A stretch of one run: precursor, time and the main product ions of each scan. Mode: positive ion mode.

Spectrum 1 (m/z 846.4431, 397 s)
{119.0840, 5.5}
{120.0919, 2.5}
{129.0614, 2.0}
{129.0997, 2.1}
{133.0642, 5.3}
{135.0808, 10.6}
{243.2749, 2.3}
{281.1361, 6.0}
{295.1165, 4.2}
{415.2115, 14.9}
{415.2917, 2.1}
{416.2190, 3.0}
{435.1734, 2.5}
{437.1917, 100.0}
{438.2028, 2.5}
{455.1939, 2.2}
{573.1706, 2.1}
{808.0024, 5.1}

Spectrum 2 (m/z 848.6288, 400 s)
{117.0899, 3.6}
{133.0689, 4.2}
{169.8465, 3.8}
{175.0069, 4.4}
{175.1304, 3.3}
{184.0677, 4.2}
{192.0353, 4.2}
{193.1664, 3.8}
{220.1014, 3.3}
{221.0668, 3.9}
{221.9574, 3.7}
{244.1316, 3.3}
{245.1076, 3.7}
{274.8626, 4.4}
{346.0286, 3.3}
{357.3086, 3.3}
{361.2726, 3.3}
{374.1602, 3.4}
{387.0312, 3.4}
{414.8421, 3.6}
{423.2942, 4.2}
{429.1341, 3.1}
{430.6838, 3.9}
{435.2020, 5.1}
{435.2711, 3.8}
{436.1700, 3.8}
{437.1935, 100.0}
{438.1961, 25.7}
{439.1921, 7.2}
{444.0576, 4.0}
{492.9679, 4.1}
{498.3850, 3.3}
{501.1937, 3.2}
{661.1110, 5.4}
{672.5531, 3.6}
{808.0052, 13.9}

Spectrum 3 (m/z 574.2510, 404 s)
{57.0411, 6.6}
{62.8873, 7.5}
{86.1020, 8.9}
{87.0416, 5.9}
{89.0599, 7.7}
{90.9770, 8.0}
{97.0702, 6.7}
{115.0880, 6.3}
{124.9388, 8.2}
{124.9986, 5.9}
{131.0723, 6.8}
{134.9998, 6.3}
{146.9941, 7.7}
{166.0675, 6.1}
{167.9767, 11.0}
{177.1144, 8.0}
{178.1211, 8.8}
{184.0738, 100.0}
{185.0790, 20.2}
{186.0772, 6.7}
{198.9643, 5.7}
{205.9619, 5.3}
{226.0307, 5.3}
{273.2469, 5.4}
{286.1016, 7.3}
{287.1078, 7.4}
{371.1211, 7.5}
{371.1523, 5.4}
{413.0505, 6.0}
{425.1900, 7.7}
{463.2175, 10.5}
{485.2218, 6.7}
{489.9801, 5.9}
{528.2346, 10.4}
{572.3161, 6.5}
{574.2572, 6.3}

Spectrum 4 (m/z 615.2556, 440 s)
{121.0681, 7.9}
{132.9978, 8.2}
{140.0724, 8.3}
{142.9337, 8.3}
{173.1264, 6.8}
{184.0784, 9.4}
{190.8609, 10.6}
{194.7944, 7.4}
{218.0976, 10.3}
{228.2022, 6.5}
{243.0950, 7.0}
{256.9746, 9.1}
{296.9692, 11.0}
{297.9703, 7.4}
{301.1356, 7.9}
{310.8790, 6.5}
{314.1894, 7.1}
{335.1234, 12.4}
{336.1274, 15.9}
{336.2623, 9.5}
{337.1046, 100.0}
{337.1540, 7.7}
{337.2144, 6.4}
{337.2618, 8.2}
{337.6562, 7.1}
{338.1100, 25.6}
{338.2446, 7.0}
{339.1063, 8.5}
{340.0677, 6.5}
{368.8535, 7.3}
{379.9464, 8.0}
{455.1259, 7.6}
{463.1765, 7.4}
{477.2241, 7.4}
{520.2724, 8.0}
{521.2614, 7.9}

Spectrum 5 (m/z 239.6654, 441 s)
{97.9889, 50.0}
{106.0651, 30.8}
{126.0774, 44.2}
{129.0568, 34.3}
{137.0469, 41.3}
{141.0079, 34.3}
{143.0715, 27.9}
{150.0792, 52.3}
{151.0940, 27.3}
{154.0676, 29.7}
{154.9299, 29.7}
{155.0759, 33.7}
{157.0869, 39.0}
{159.0144, 29.1}
{165.0976, 34.3}
{167.0702, 36.6}
{168.0919, 39.5}
{174.0824, 59.9}
{181.0862, 65.1}
{182.0965, 32.6}
{183.0673, 31.4}
{189.0948, 33.1}
{190.0899, 29.1}
{196.1077, 36.6}
{200.1099, 29.7}
{201.1179, 39.5}
{203.0649, 29.1}
{204.1206, 100.0}
{217.0953, 33.7}
{218.1366, 83.2}
{225.2837, 34.3}
{236.1285, 26.7}
{238.1029, 28.5}

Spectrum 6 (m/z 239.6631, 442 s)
{124.8794, 34.8}
{125.0705, 36.4}
{129.0567, 34.2}
{137.0678, 35.8}
{143.0691, 61.5}
{156.0801, 38.5}
{162.0771, 40.6}
{165.1064, 36.9}
{167.0779, 30.0}
{173.0714, 31.0}
{175.0594, 32.6}
{179.0375, 30.5}
{181.0861, 39.0}
{182.0853, 35.3}
{189.1013, 32.6}
{190.0597, 26.2}
{196.1088, 35.3}
{197.1067, 33.7}
{197.1290, 32.1}
{198.0900, 39.6}
{199.1016, 34.2}
{200.0452, 28.3}
{201.0614, 25.7}
{203.1129, 73.2}
{204.1237, 97.9}
{208.1155, 30.0}
{218.1394, 100.0}
{220.0865, 25.7}
{221.1051, 30.0}
{224.1423, 33.2}
{227.0744, 34.2}
{228.0850, 28.3}

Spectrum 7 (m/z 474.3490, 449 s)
{87.0546, 17.6}
{89.9381, 14.7}
{124.0877, 15.4}
{135.0020, 13.2}
{147.1133, 12.2}
{162.0493, 12.7}
{164.8627, 14.2}
{172.9616, 7.8}
{179.1253, 15.2}
{214.9676, 12.5}
{226.0930, 13.0}
{228.9566, 9.5}
{252.0590, 15.2}
{258.1454, 14.7}
{261.0022, 14.2}
{305.1504, 16.4}
{307.1469, 15.4}
{311.9734, 7.8}
{319.2234, 10.0}
{331.9528, 7.8}
{343.2202, 10.8}
{344.3333, 7.8}
{358.0905, 9.3}
{360.1964, 13.4}
{365.8131, 10.3}
{377.3159, 9.5}
{378.3283, 16.4}
{385.1055, 10.3}
{391.4275, 19.8}
{400.3107, 14.9}
{415.2592, 10.3}
{429.3069, 11.2}
{434.2099, 11.0}
{448.2942, 10.5}
{468.2901, 8.3}
{474.3483, 100.0}

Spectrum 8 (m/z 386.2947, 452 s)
{91.0576, 34.5}
{102.8733, 25.9}
{107.0852, 29.3}
{114.0766, 27.2}
{118.0836, 20.7}
{119.0881, 13.8}
{165.0440, 25.4}
{184.1189, 26.7}
{188.0290, 24.6}
{202.0380, 22.0}
{217.1035, 25.4}
{220.0247, 20.7}
{252.8139, 16.8}
{308.3256, 13.8}
{324.3208, 66.8}
{324.3512, 22.8}
{325.3340, 26.7}
{330.1588, 20.3}
{359.2011, 26.7}
{375.2183, 38.8}
{384.6571, 11.6}
{386.2987, 100.0}

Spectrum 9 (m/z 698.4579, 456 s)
{133.0896, 16.6}
{135.0021, 15.7}
{180.1379, 13.4}
{184.0738, 100.0}
{184.0986, 18.4}
{186.0798, 12.0}
{222.0938, 11.1}
{224.1039, 12.7}
{228.0763, 13.6}
{238.0786, 13.1}
{250.9526, 12.4}
{254.8314, 12.0}
{283.1504, 15.9}
{293.1212, 15.4}
{304.9770, 14.5}
{309.2724, 11.1}
{367.0959, 12.9}
{378.0851, 14.1}
{380.0977, 10.6}
{385.1761, 12.9}
{419.1887, 10.8}
{439.3368, 11.3}
{440.3400, 13.8}
{455.1305, 11.7}
{458.7338, 10.8}
{465.3526, 10.4}
{537.4473, 12.7}
{550.4705, 10.8}
{557.1649, 15.0}
{580.3845, 11.1}
{615.3481, 14.3}
{636.6696, 11.7}
{649.4078, 11.5}
{662.0982, 14.7}
{664.4501, 10.8}
{665.4670, 14.7}

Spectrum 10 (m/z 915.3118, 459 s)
{135.0067, 4.4}
{233.0261, 4.9}
{280.1377, 4.7}
{312.9995, 4.0}
{318.9109, 5.1}
{321.1620, 4.4}
{322.9243, 4.9}
{329.0112, 3.9}
{338.1019, 4.2}
{353.8935, 4.3}
{358.0153, 3.9}
{362.3084, 4.1}
{388.8674, 4.4}
{391.1051, 7.3}
{412.2023, 3.9}
{447.1665, 6.5}
{448.1718, 11.3}
{467.3957, 5.3}
{469.1537, 100.0}
{469.2016, 3.9}
{469.2136, 7.6}
{470.1555, 24.5}
{471.1613, 4.9}
{479.8810, 3.9}
{487.1603, 59.2}
{487.2108, 4.1}
{488.1674, 12.6}
{489.1681, 6.8}
{531.8805, 5.2}
{548.0055, 4.2}
{551.9028, 5.1}
{614.3124, 4.5}
{622.8260, 4.0}
{795.5311, 3.9}
{850.3200, 4.5}
{895.2310, 4.9}

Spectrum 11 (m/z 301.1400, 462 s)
{80.0509, 85.9}
{107.0481, 93.0}
{119.0860, 62.0}
{123.1241, 78.9}
{134.0246, 83.1}
{155.1206, 39.4}
{164.9343, 57.8}
{175.0306, 84.5}
{187.1035, 80.3}
{201.1152, 100.0}
{202.9830, 39.4}
{238.1062, 62.0}
{241.1310, 62.0}
{272.1472, 42.3}
{296.7844, 77.4}

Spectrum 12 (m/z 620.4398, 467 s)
{103.0367, 8.4}
{104.0075, 7.4}
{135.0045, 8.9}
{138.0284, 7.7}
{140.0668, 8.9}
{164.9291, 7.7}
{177.0556, 9.7}
{184.0699, 21.2}
{216.9190, 8.1}
{223.9549, 7.7}
{224.0293, 7.3}
{244.9146, 7.3}
{253.0509, 8.1}
{254.0575, 7.7}
{287.9470, 7.7}
{290.8925, 8.6}
{311.1103, 7.6}
{311.9418, 10.6}
{337.1027, 7.1}
{338.9066, 8.6}
{361.8886, 7.3}
{385.1718, 7.4}
{399.1541, 7.3}
{419.3036, 9.3}
{428.4548, 7.3}
{431.3317, 7.3}
{476.0002, 8.3}
{477.9811, 11.2}
{507.3001, 7.6}
{519.0759, 8.4}
{539.9957, 10.3}
{554.9753, 10.5}
{558.0174, 7.3}
{560.2938, 7.4}
{603.4330, 8.9}
{620.4415, 100.0}

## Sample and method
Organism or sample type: Homo sapiens
Mass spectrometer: maXis
Run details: material: mouth rinse; method: C18 reversed-phase, positive ESI, maXis qTOF
Title: Cross Sectional CF Sputum Samples
Keywords: cystic fibrosis, sputum
MassIVE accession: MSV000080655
